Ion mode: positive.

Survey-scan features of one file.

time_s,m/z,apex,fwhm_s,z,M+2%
273,528.056,1.4e2,3,1,-
273,287.050,1.4e2,4,-,-
273,676.110,2.2e2,4,1,57
276,503.184,2.1e2,3,1,-
279,783.302,1.7e2,3,1,12
284,346.995,2.6e2,4,1,-
284,348.988,1.7e2,4,-,-
285,355.113,2.6e2,4,1,-
285,409.180,1.6e2,3,-,-
290,225.071,9.0e2,8,-,-
290,1417.238,3.8e2,3,1,57
290,805.123,2.9e2,3,-,-
290,681.157,2.8e2,3,1,-
290,358.106,2.0e2,3,-,-
290,1415.238,2.0e2,4,1,-
290,207.043,2.1e3,3,-,-
290,647.118,1.3e3,3,1,11
290,1077.156,1.2e3,4,1,50
290,340.071,1.2e3,4,-,-
290,208.069,9.2e2,8,1,-
290,341.081,6.4e2,4,1,-
290,1075.155,6.3e2,3,1,-
290,339.065,5.7e2,4,-,-
290,703.141,5.6e2,4,1,17
290,207.476,5.3e2,3,-,-
290,323.071,5.2e2,3,-,-
290,175.035,5.2e2,4,1,-
290,319.023,4.0e2,3,1,-
290,207.285,2.6e2,2,-,-
290,695.141,2.1e2,3,1,18
290,226.080,1.9e2,4,-,-
290,679.143,1.8e2,3,1,-
290,527.097,1.5e2,3,1,-
290,357.078,1.5e2,3,-,-
291,355.062,3.2e2,4,-,-
291,1070.158,2.0e2,4,1,-
291,395.027,1.7e2,5,-,-
291,396.033,2.0e2,6,-,-
292,394.038,4.5e2,6,-,-
292,438.027,3.1e2,9,1,49
292,353.012,2.5e2,5,1,37
293,182.187,3.4e2,3,1,-
293,231.973,2.3e2,10,1,44
294,561.155,1.8e2,4,1,-
295,737.077,4.1e3,3,1,44
295,207.047,1.9e3,4,-,-
295,735.077,1.2e3,3,1,-
295,363.062,7.4e2,4,1,6
295,730.076,6.8e2,3,1,19
295,379.037,4.7e2,4,1,-
295,703.140,4.5e2,3,-,-
295,358.108,4.3e2,4,1,-
295,734.073,3.7e2,4,-,-
295,207.411,3.2e2,2,-,-
295,395.006,3.0e2,5,-,-
295,436.011,2.7e2,4,-,-
295,531.022,2.4e2,5,1,41
295,207.475,1.7e2,2,-,-
295,748.095,1.5e2,6,-,-
295,733.088,1.5e2,3,-,-
295,396.999,1.1e3,5,1,46
295,325.053,2.1e2,8,-,-
295,435.021,2.1e2,5,-,-
295,719.103,1.7e2,3,1,-
295,721.051,1.4e2,4,1,49
296,350.109,1.3e3,3,1,8
296,690.192,4.6e2,2,1,16
296,114.035,3.8e2,3,-,-
296,160.041,3.7e2,3,1,-
296,574.029,2.2e2,3,1,48
297,178.033,4.9e2,3,-,-
297,394.030,1.4e2,4,-,-
299,573.265,1.7e2,4,1,-
315,520.022,2.2e2,3,-,-
316,487.120,1.4e2,4,1,-
316,783.301,1.7e2,4,1,-
322,575.170,2.9e2,3,1,-
341,665.275,2.2e2,3,1,-
356,635.261,1.9e2,4,1,-
358,325.102,3.7e2,4,1,-
358,355.112,3.1e2,4,1,-
358,337.102,1.7e2,4,-,-
358,488.128,1.6e2,4,-,-
359,236.110,4.3e2,3,1,-
359,398.162,2.3e2,3,-,-
359,459.124,1.5e2,3,1,-
359,534.038,4.2e2,4,1,60
359,454.079,1.4e2,4,-,-
365,543.203,2.3e2,4,-,-
374,342.260,2.1e2,3,-,-
379,397.037,4.8e2,3,1,38
380,543.201,2.9e2,3,1,-
380,525.190,2.3e2,4,1,-
394,397.039,2.0e2,4,1,-
425,163.036,3.6e2,5,1,-
447,220.166,4.0e2,5,-,-
448,277.236,2.6e2,5,1,-
448,221.173,2.0e2,5,1,-
463,115.963,2.8e2,486,-,-
482,521.112,2.1e2,10,1,46
482,408.987,1.6e2,11,-,-
490,477.221,1.7e3,13,1,41
499,234.093,4.5e2,12,1,15
539,177.053,1.4e2,21,1,-
552,288.285,2.0e2,23,-,-
604,253.213,1.5e2,24,-,-
656,456.669,2.2e2,33,2,-
680,100.507,4.4e2,540,-,-
710,143.959,1.7e2,543,-,-
725,673.277,1.9e2,8,-,-
729,675.223,2.5e2,30,1,26
729,657.222,5.2e2,29,1,37
729,673.236,3.9e2,7,1,-
730,637.262,1.6e2,8,-,-
743,638.265,1.9e2,31,-,-
743,689.267,2.0e2,6,-,-
744,673.247,3.8e2,16,-,-
744,655.268,1.5e2,43,-,-
746,640.275,1.7e2,9,-,-
748,675.229,1.6e2,5,-,-
751,637.260,1.3e2,20,-,-
760,149.022,2.3e2,31,-,-
768,613.406,1.5e2,25,-,-
769,833.456,1.6e2,23,1,29
769,828.501,1.5e2,23,1,-
778,529.347,1.5e2,30,-,-
778,657.280,1.4e2,3,-,-
785,597.405,1.4e2,27,1,-
786,847.474,1.6e2,21,1,-
786,515.331,1.4e2,22,-,-
794,638.265,1.8e2,24,-,-
794,637.259,1.4e2,24,-,-
794,655.268,3.2e2,30,-,-
795,640.279,2.4e2,45,1,-
796,656.273,2.1e2,32,-,-
802,111.016,5.2e2,46,-,-
802,112.014,2.0e2,11,-,-
805,627.424,2.0e2,21,1,-
805,639.273,4.2e2,32,-,-
805,861.490,1.7e2,4,-,-
806,448.206,2.3e2,19,2,-
806,673.278,2.1e2,30,1,-
806,613.407,1.6e2,21,-,-
807,613.414,1.7e2,5,-,-
808,559.391,1.4e2,22,1,-
809,470.202,2.4e2,20,2,-
809,671.266,1.4e2,30,-,-
810,689.275,1.6e2,26,1,-
812,657.282,3.1e2,32,1,-
812,375.161,2.9e2,20,2,-
813,513.349,9.4e2,20,1,-
813,715.395,4.0e2,19,1,17
813,469.273,2.6e2,20,-,-
814,531.361,4.3e2,21,-,-
814,607.248,3.2e2,15,-,-
814,693.417,1.7e2,6,1,16
815,608.254,1.4e2,17,1,-
816,856.534,1.8e2,13,1,-
816,861.487,3.2e2,13,-,-
817,541.381,2.0e2,21,1,-
817,645.430,1.6e2,16,1,-
820,862.490,1.5e2,15,-,-
828,693.413,1.8e2,16,1,15
828,532.365,1.6e2,21,-,-
828,607.250,2.4e2,5,-,-
839,623.380,1.4e2,7,-,-
842,759.451,1.6e2,29,1,-
843,875.502,1.7e2,13,1,28
844,826.519,1.7e2,10,-,-
844,840.534,1.5e2,8,1,-
844,812.507,5.6e2,24,1,18
844,623.374,1.9e2,13,-,-
844,833.431,1.8e2,26,-,-
845,817.460,7.6e2,26,1,17
845,461.319,2.8e2,14,1,-
845,801.469,4.8e2,33,1,17
845,761.473,1.9e2,22,1,-
846,605.361,2.6e2,15,1,-
846,777.468,1.4e2,23,-,-
847,418.195,1.7e2,43,2,-
848,672.418,1.6e2,17,1,-
849,627.452,1.7e2,21,-,-
849,1007.543,1.4e2,23,-,-
849,581.405,4.9e2,22,1,-
849,469.273,1.9e2,22,-,-
849,317.206,1.8e2,15,-,-
850,600.405,3.7e3,12,1,-
850,599.406,1.6e3,14,-,-
850,617.412,6.3e2,16,-,-
850,615.402,5.8e2,18,-,-
850,583.409,5.6e2,8,1,14
850,597.398,2.6e2,20,-,-
850,383.252,2.4e2,15,1,-
850,645.399,1.7e2,13,-,-
850,743.464,2.4e2,21,1,-
850,565.396,1.9e2,8,1,17
851,633.407,6.4e2,16,1,16
851,501.351,3.6e2,16,1,-
851,796.512,2.6e2,21,1,22
851,663.403,1.5e2,19,1,-
